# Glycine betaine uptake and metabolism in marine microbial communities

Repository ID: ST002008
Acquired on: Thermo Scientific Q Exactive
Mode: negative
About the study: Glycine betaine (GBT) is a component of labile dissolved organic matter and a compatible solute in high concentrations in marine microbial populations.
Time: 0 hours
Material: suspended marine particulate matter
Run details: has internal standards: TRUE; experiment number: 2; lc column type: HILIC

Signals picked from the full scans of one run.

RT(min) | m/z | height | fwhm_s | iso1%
2.37 | 133.051 | 3.0e5 | 8 | -
2.37 | 130.040 | 2.9e5 | 6 | -
2.37 | 124.051 | 2.9e5 | 7 | -
2.37 | 110.035 | 2.7e5 | 11 | -
2.37 | 138.066 | 2.6e5 | 7 | -
2.37 | 114.019 | 2.4e5 | 15 | -
2.37 | 131.035 | 2.4e5 | 7 | -
2.37 | 186.078 | 2.3e5 | 6 | -
2.37 | 215.165 | 2.0e5 | 8 | -
2.37 | 99.019 | 1.6e5 | 7 | -
2.37 | 111.019 | 1.5e5 | 12 | -
2.37 | 95.024 | 1.5e5 | 8 | -
2.37 | 96.056 | 1.4e5 | 7 | -
2.40 | 157.051 | 2.0e5 | 7 | -
2.40 | 107.024 | 1.4e5 | 10 | -
2.42 | 168.102 | 2.7e5 | 6 | -
2.42 | 199.007 | 2.3e5 | 6 | -
2.42 | 336.328 | 1.6e5 | 10 | -
2.42 | 185.118 | 1.2e5 | 7 | -
2.42 | 158.126 | 8.4e4 | 6 | -
2.44 | 92.049 | 1.4e5 | 28 | -
2.44 | 187.097 | 1.2e5 | 7 | -
2.44 | 148.070 | 1.1e5 | 6 | -
2.45 | 145.086 | 3.8e5 | 7 | -
2.45 | 325.186 | 2.3e5 | 9 | -
2.45 | 159.067 | 2.2e5 | 6 | -
2.47 | 180.033 | 2.3e5 | 6 | -
2.47 | 60.967 | 1.8e5 | 14 | -
2.47 | 137.023 | 1.6e5 | 4 | -
2.47 | 239.140 | 1.1e5 | 11 | -
2.47 | 76.969 | 1.0e5 | 12 | -
2.48 | 311.169 | 1.1e5 | 10 | -
2.51 | 179.034 | 4.6e5 | 7 | -
2.51 | 228.044 | 2.2e5 | 26 | -
2.51 | 129.055 | 2.0e5 | 8 | -
2.51 | 134.894 | 1.1e5 | 23 | -
2.53 | 201.149 | 3.6e5 | 6 | -
2.53 | 173.118 | 2.3e5 | 7 | -
2.53 | 171.011 | 1.9e5 | 7 | -
2.53 | 146.024 | 1.7e5 | 53 | -
2.57 | 242.176 | 2.5e5 | 6 | -
2.57 | 237.134 | 1.6e5 | 5 | -
2.59 | 60.870 | 6.0e5 | 10 | -
2.59 | 193.050 | 2.6e5 | 9 | -
2.59 | 165.040 | 1.8e5 | 10 | -
2.59 | 336.328 | 1.1e5 | 7 | -
2.60 | 311.169 | 1.1e5 | 5 | -
2.62 | 149.060 | 3.6e5 | 6 | -
2.62 | 171.102 | 3.3e5 | 13 | -
2.62 | 154.087 | 2.8e5 | 7 | -
2.62 | 133.051 | 1.8e5 | 9 | -
2.62 | 175.062 | 1.0e5 | 8 | -
2.64 | 170.081 | 1.9e5 | 5 | -
2.65 | 61.027 | 3.3e5 | 24 | -
2.65 | 61.004 | 3.2e5 | 8 | -
2.67 | 175.097 | 1.4e5 | 6 | -
2.67 | 87.008 | 1.1e5 | 12 | -
2.67 | 147.067 | 1.0e5 | 5 | -
2.68 | 187.133 | 5.8e5 | 4 | -
2.68 | 169.008 | 3.2e5 | 7 | -
2.68 | 141.001 | 1.0e5 | 12 | -
2.70 | 157.086 | 4.8e5 | 4 | -
2.70 | 159.102 | 4.6e5 | 5 | -
2.70 | 143.070 | 3.8e5 | 4 | -
2.70 | 173.082 | 3.5e5 | 13 | -
2.70 | 123.901 | 2.3e5 | 7 | -
2.70 | 60.978 | 2.0e5 | 27 | -
2.70 | 185.082 | 1.4e5 | 8 | -
2.73 | 228.039 | 2.1e5 | 6 | -
2.74 | 61.017 | 2.4e5 | 31 | -
2.74 | 61.011 | 2.1e5 | 5 | -
2.76 | 357.062 | 6.5e5 | 6 | 24
2.76 | 171.067 | 5.0e5 | 16 | -
2.76 | 90.970 | 3.3e5 | 29 | -
2.76 | 178.027 | 2.4e5 | 7 | -
2.76 | 154.998 | 1.2e5 | 17 | -
2.77 | 486.923 | 1.9e5 | 15 | -
2.77 | 222.915 | 1.3e5 | 18 | -
2.77 | 400.868 | 1.3e5 | 15 | -
2.79 | 228.035 | 2.2e5 | 9 | -
2.81 | 163.062 | 6.3e5 | 4 | -
2.81 | 148.051 | 6.2e5 | 6 | -
2.81 | 150.066 | 6.0e5 | 6 | -
2.81 | 123.055 | 6.0e5 | 4 | -
2.81 | 133.051 | 5.8e5 | 5 | -
2.81 | 138.066 | 5.7e5 | 5 | -
2.81 | 157.051 | 5.7e5 | 6 | -
2.81 | 121.051 | 5.7e5 | 4 | -
2.81 | 105.045 | 5.5e5 | 6 | -
2.81 | 81.045 | 5.3e5 | 4 | -
2.81 | 159.067 | 5.3e5 | 9 | -
2.81 | 122.035 | 5.2e5 | 6 | -
2.81 | 134.035 | 5.1e5 | 8 | -
2.81 | 186.078 | 4.7e5 | 4 | -
2.81 | 147.067 | 4.6e5 | 7 | -
2.81 | 110.035 | 4.2e5 | 4 | -
2.81 | 124.051 | 4.1e5 | 6 | -
2.81 | 114.019 | 3.8e5 | 7 | -
2.81 | 95.024 | 3.8e5 | 6 | -
2.81 | 175.062 | 3.6e5 | 6 | -
2.81 | 118.040 | 3.6e5 | 9 | -
2.81 | 99.019 | 3.6e5 | 12 | -
2.81 | 111.055 | 3.6e5 | 6 | -
2.81 | 134.071 | 3.4e5 | 6 | -
2.81 | 96.056 | 3.1e5 | 7 | -
2.81 | 189.078 | 2.7e5 | 6 | -
2.81 | 177.078 | 2.7e5 | 10 | -
2.81 | 162.066 | 2.6e5 | 10 | -
2.81 | 108.019 | 2.6e5 | 5 | -
2.81 | 74.024 | 2.5e5 | 7 | -
2.81 | 60.978 | 2.5e5 | 7 | -
2.81 | 198.078 | 2.3e5 | 6 | -
2.81 | 146.071 | 1.8e5 | 10 | -
2.81 | 161.082 | 1.7e5 | 10 | -
2.81 | 100.039 | 1.5e5 | 20 | -
2.81 | 216.089 | 1.3e5 | 6 | -
2.81 | 173.046 | 1.0e5 | 6 | -
2.82 | 61.005 | 3.2e5 | 19 | -
2.82 | 166.957 | 1.9e5 | 24 | -
2.84 | 105.935 | 2.6e5 | 21 | -
2.84 | 74.993 | 2.3e5 | 63 | -
2.85 | 484.925 | 8.6e4 | 8 | -
2.87 | 180.957 | 2.4e5 | 37 | -
2.87 | 214.080 | 2.2e5 | 34 | -
2.87 | 143.915 | 1.5e5 | 20 | -
2.87 | 203.869 | 1.3e5 | 9 | -
2.91 | 141.001 | 1.4e5 | 12 | -
2.91 | 312.902 | 1.2e5 | 11 | -
2.91 | 239.140 | 9.2e4 | 8 | -
2.93 | 65.013 | 4.9e5 | 4 | -
2.93 | 246.930 | 2.0e5 | 61 | -
2.93 | 61.006 | 1.7e5 | 10 | -
2.94 | 560.876 | 2.3e5 | 25 | -
2.94 | 146.965 | 1.5e5 | 34 | -
2.94 | 205.867 | 1.1e5 | 12 | -
2.94 | 109.941 | 7.9e4 | 7 | -
2.96 | 107.933 | 1.4e5 | 14 | -
2.98 | 96.959 | 3.2e5 | 23 | -
2.98 | 125.899 | 2.0e5 | 20 | -
2.98 | 426.839 | 1.4e5 | 10 | -
2.99 | 123.901 | 3.8e5 | 25 | -
3.02 | 121.028 | 5.8e5 | 52 | -
3.02 | 92.049 | 1.2e5 | 35 | -
3.04 | 228.032 | 2.0e5 | 7 | -
3.04 | 156.942 | 1.4e5 | 24 | -
3.04 | 96.008 | 1.2e5 | 25 | -
3.05 | 120.056 | 4.3e5 | 4 | -
3.05 | 130.040 | 4.1e5 | 7 | -
3.05 | 175.062 | 2.1e5 | 7 | -
3.05 | 173.083 | 1.6e5 | 4 | -
3.05 | 185.082 | 1.3e5 | 13 | -
3.08 | 61.017 | 3.2e5 | 25 | -
3.08 | 154.087 | 1.3e5 | 7 | -
3.08 | 146.024 | 9.5e4 | 15 | -
3.10 | 145.051 | 6.8e5 | 7 | -
3.10 | 138.066 | 1.9e5 | 15 | -
3.10 | 122.035 | 1.8e5 | 6 | -
3.10 | 189.077 | 1.5e5 | 7 | -
3.12 | 222.915 | 1.0e5 | 8 | -
3.15 | 140.965 | 1.6e5 | 24 | -
3.15 | 141.001 | 1.0e5 | 8 | -
3.16 | 61.027 | 3.2e5 | 32 | -
3.16 | 140.009 | 1.3e5 | 9 | -
3.19 | 171.102 | 9.5e4 | 5 | -
3.21 | 228.033 | 1.7e5 | 7 | -
3.21 | 336.328 | 9.5e4 | 8 | -
3.21 | 125.899 | 7.2e4 | 7 | -
3.23 | 61.999 | 1.6e5 | 20 | -
3.23 | 157.051 | 1.0e5 | 6 | -
3.26 | 143.915 | 1.0e5 | 14 | -
3.27 | 61.027 | 3.7e5 | 11 | -
3.27 | 103.998 | 1.0e5 | 13 | -
3.29 | 311.169 | 1.1e5 | 13 | -
3.29 | 154.087 | 1.0e5 | 7 | -
3.32 | 61.003 | 4.2e5 | 4 | -
3.33 | 136.051 | 2.2e5 | 8 | -
3.33 | 99.019 | 1.8e5 | 8 | -
3.33 | 100.039 | 9.3e4 | 6 | -
3.37 | 145.051 | 5.6e5 | 8 | -
3.37 | 120.056 | 5.3e5 | 8 | -
3.37 | 130.040 | 4.7e5 | 6 | -
3.37 | 121.051 | 4.0e5 | 8 | -
3.37 | 186.078 | 3.5e5 | 5 | -
3.37 | 131.035 | 3.0e5 | 8 | -
3.37 | 150.066 | 2.9e5 | 6 | -
3.37 | 112.998 | 1.1e5 | 4 | -
3.40 | 193.050 | 1.4e5 | 31 | -
3.41 | 92.024 | 4.5e5 | 6 | -
3.41 | 82.029 | 4.2e5 | 10 | -
3.41 | 68.013 | 2.9e5 | 9 | -
3.41 | 133.051 | 2.9e5 | 8 | -
3.41 | 163.062 | 2.6e5 | 8 | -
3.41 | 95.024 | 2.2e5 | 10 | -
3.41 | 189.078 | 1.0e5 | 9 | -
3.41 | 325.184 | 9.9e4 | 16 | -
3.43 | 146.965 | 1.6e5 | 36 | -
3.43 | 222.915 | 8.5e4 | 8 | -
3.45 | 60.980 | 4.0e5 | 20 | -
3.45 | 125.035 | 2.3e5 | 28 | -
3.46 | 61.003 | 6.7e5 | 8 | -
